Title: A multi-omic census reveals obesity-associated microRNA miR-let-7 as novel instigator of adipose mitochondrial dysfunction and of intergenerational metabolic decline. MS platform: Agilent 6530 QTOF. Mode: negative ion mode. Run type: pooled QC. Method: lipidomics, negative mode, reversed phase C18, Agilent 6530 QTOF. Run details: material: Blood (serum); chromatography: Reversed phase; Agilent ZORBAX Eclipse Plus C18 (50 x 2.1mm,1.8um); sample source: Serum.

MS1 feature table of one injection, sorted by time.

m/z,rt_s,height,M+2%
415.297,167,1.1e3,-
1038.741,167,1.1e3,-
657.437,167,1.1e3,-
429.224,167,1.1e3,-
375.219,167,1.1e3,-
765.235,167,9.6e2,-
653.453,168,2.2e3,-
463.208,168,1.6e3,-
793.460,168,1.6e3,-
769.459,168,1.4e3,33
412.214,168,1.3e3,-
573.237,168,1.3e3,-
473.264,168,1.1e3,-
549.241,169,1.5e3,-
495.367,169,1.3e3,-
388.209,169,1.2e3,-
499.172,173,1.9e3,-
764.529,173,1.0e3,-
479.373,173,1.8e3,-
493.338,173,1.3e3,-
376.099,173,1.0e3,-
763.536,174,2.2e3,-
159.979,174,1.5e3,-
130.944,174,1.1e3,-
480.375,174,9.0e2,-
400.146,174,1.1e3,-
337.224,174,1.1e3,-
363.248,174,1.1e3,-
277.185,175,9.3e2,-
158.938,175,9.0e2,-
636.421,175,1.3e3,-
239.058,175,1.9e3,-
165.041,175,1.1e3,-
143.022,176,1.9e3,-
508.349,176,1.1e3,-
645.131,176,9.2e2,-
217.123,176,9.6e2,-
423.151,176,1.1e3,-
283.036,176,9.5e2,-
545.015,176,1.4e3,-
